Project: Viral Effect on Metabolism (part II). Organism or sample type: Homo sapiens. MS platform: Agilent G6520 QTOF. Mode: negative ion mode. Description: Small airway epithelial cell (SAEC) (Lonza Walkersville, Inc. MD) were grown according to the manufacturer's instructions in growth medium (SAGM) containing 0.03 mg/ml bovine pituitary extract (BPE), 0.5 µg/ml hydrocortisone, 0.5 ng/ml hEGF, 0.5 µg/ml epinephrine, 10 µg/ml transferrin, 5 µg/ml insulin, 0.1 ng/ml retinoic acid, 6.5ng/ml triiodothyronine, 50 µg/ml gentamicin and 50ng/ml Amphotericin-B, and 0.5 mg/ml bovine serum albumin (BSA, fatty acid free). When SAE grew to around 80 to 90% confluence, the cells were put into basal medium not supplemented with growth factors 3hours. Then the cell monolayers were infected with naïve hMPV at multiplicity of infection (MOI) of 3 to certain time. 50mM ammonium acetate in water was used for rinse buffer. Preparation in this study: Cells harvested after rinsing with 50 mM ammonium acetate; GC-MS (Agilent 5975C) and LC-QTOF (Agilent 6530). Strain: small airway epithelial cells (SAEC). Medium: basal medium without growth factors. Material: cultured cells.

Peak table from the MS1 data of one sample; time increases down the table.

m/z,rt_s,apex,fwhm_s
829.485,225,1.1e3,14
439.086,226,1.2e3,15
248.055,226,1.1e3,17
347.009,226,8.9e2,42
212.085,227,1.8e3,9
793.522,227,1.7e3,14
132.092,227,1.3e3,22
181.068,227,1.1e3,6
726.375,227,1.1e3,14
413.128,227,8.9e2,29
417.031,227,8.8e2,6
384.257,228,2.5e3,12
597.347,228,1.5e3,13
415.042,228,1.5e3,15
435.294,228,1.2e3,12
481.317,228,1.1e3,12
366.109,230,1.5e3,28
365.264,230,1.3e3,33
131.030,230,9.6e2,38
71.014,231,1.8e3,43
535.302,231,1.6e3,11
543.154,231,1.3e3,27
183.018,231,1.0e3,14
251.201,232,1.4e3,14
143.035,232,1.2e3,34
495.185,232,9.8e2,21
511.305,232,9.4e2,6
212.088,233,2.0e3,11
779.470,233,2.0e3,12
415.040,233,1.9e3,72
521.169,233,1.5e3,24
417.036,233,1.3e3,11
195.043,233,1.1e3,4
867.003,233,1.1e3,114
781.481,233,9.8e2,15
700.357,234,2.5e3,15
170.080,234,1.9e3,22
135.971,234,1.6e3,67
85.029,234,1.3e3,28
528.161,234,1.3e3,22
363.260,235,1.2e3,12
403.134,236,2.2e3,22
723.178,236,1.3e3,23
749.176,236,1.1e3,13
406.108,236,1.0e3,18
344.980,237,1.5e3,24
765.156,237,1.3e3,22
510.157,237,1.2e3,20
728.192,237,1.1e3,27
836.296,238,2.0e3,20
101.024,238,2.0e3,80
439.079,238,1.4e3,13
483.131,238,1.3e3,25
984.997,238,1.0e3,59
533.287,239,1.4e3,14
499.145,239,1.3e3,47
421.045,239,1.2e3,91
356.175,240,1.9e3,25
851.405,240,1.6e3,14
423.040,240,1.3e3,12
365.099,241,1.9e3,25
165.022,241,1.1e3,44
328.291,241,1.1e3,12
461.044,242,1.5e3,30
383.066,242,1.3e3,27
447.134,242,1.0e3,14
239.125,242,9.6e2,11
269.148,243,2.1e3,13
339.199,243,1.0e3,24
387.112,244,1.3e3,27
261.057,244,1.3e3,46
388.815,244,1.1e3,312
214.051,245,1.3e3,13
325.181,246,1.2e3,15
287.101,246,1.0e3,16
507.272,247,2.5e3,14
310.138,247,2.0e3,6
262.073,247,1.4e3,85
220.066,247,1.1e3,43
483.272,248,2.0e3,14
365.265,248,1.4e3,76
323.257,249,2.3e3,12
365.101,249,1.7e3,22
265.147,249,1.6e3,16
213.185,250,2.4e3,17
253.075,250,2.3e3,7
311.215,250,1.1e3,29
540.155,250,9.6e2,12
202.054,251,1.7e3,88
330.142,251,1.7e3,9
295.126,251,1.6e3,17
174.048,251,1.2e3,9
211.065,252,2.4e3,99
132.997,252,1.1e3,38
270.218,252,1.0e3,11
274.051,252,1.0e3,20
346.132,253,1.7e3,13
388.123,253,8.9e2,28
343.263,254,1.3e3,13
433.294,254,9.2e2,15
310.134,255,2.6e3,29
679.327,255,1.1e3,11
314.104,256,2.5e3,34
161.045,256,2.5e3,62
180.060,256,2.3e3,53
461.195,256,2.0e3,31
258.152,256,1.4e3,10
420.137,256,1.0e3,24
439.322,257,1.6e3,10
454.293,257,1.5e3,14
579.207,257,1.0e3,53
290.038,258,1.9e3,27
406.111,258,1.4e3,56
248.050,258,1.0e3,13
339.034,258,1.0e3,21
143.033,258,9.8e2,44
296.228,258,9.6e2,11
295.124,259,1.6e3,22
200.174,259,1.3e3,15
274.055,259,1.3e3,26
217.025,259,1.3e3,21
345.093,259,1.1e3,20
172.038,259,1.0e3,33
839.263,260,1.2e3,42
257.239,260,8.8e2,12
295.227,261,2.4e3,17
250.018,261,1.6e3,25
403.137,261,1.3e3,6
152.038,261,1.1e3,24
330.143,262,2.3e3,28
598.248,262,2.0e3,27
346.128,262,1.7e3,29
194.059,262,1.3e3,36
214.049,262,1.2e3,27
561.165,263,2.4e3,51
212.067,263,1.8e3,33
635.202,263,1.1e3,25
197.154,263,1.1e3,20
257.171,263,1.0e3,7
347.012,263,9.4e2,33
325.016,263,9.0e2,9
388.119,264,1.1e3,29
195.050,264,9.8e2,13
297.143,265,2.1e3,35
230.989,265,1.5e3,6
330.076,265,1.0e3,23
529.163,265,9.7e2,10
394.190,265,9.6e2,30
619.229,266,1.9e3,32
275.105,266,1.2e3,17
330.983,266,1.2e3,9
257.235,266,1.0e3,14
285.253,266,9.2e2,8
516.146,267,2.1e3,30
373.174,267,1.8e3,27
860.241,267,1.7e3,44
291.101,267,1.4e3,104
355.154,267,1.1e3,21
334.139,267,9.2e2,9
613.221,268,2.4e3,32
518.132,268,2.3e3,41
70.067,268,2.0e3,33
220.064,268,1.7e3,78
265.149,268,1.3e3,49
358.154,268,1.0e3,20
532.122,268,9.5e2,18
329.224,268,9.2e2,14
586.254,269,1.6e3,15
243.065,269,1.4e3,31
503.156,269,1.3e3,17
497.148,269,1.3e3,36
427.321,269,1.1e3,9
844.267,270,2.4e3,45
403.138,270,1.4e3,10
313.236,272,9.6e2,14
295.127,273,1.6e3,10
293.180,273,1.1e3,10
269.242,274,1.4e3,29
494.160,274,1.3e3,34
540.162,274,1.1e3,9
352.856,274,9.5e2,122
365.104,275,1.6e3,14
473.185,275,1.3e3,20
516.144,276,1.5e3,7
132.999,276,1.2e3,23
845.270,276,1.2e3,41
417.032,276,9.5e2,25
150.042,278,2.2e3,17
217.019,278,1.1e3,12
540.175,279,1.4e3,13
261.057,279,1.2e3,23
836.271,279,9.8e2,18
285.264,279,8.9e2,16
183.021,280,1.0e3,17
248.049,280,9.6e2,8
334.142,280,8.8e2,24
480.975,281,9.5e2,21
757.156,282,1.9e3,34
172.143,282,1.0e3,10
691.210,283,1.9e3,65
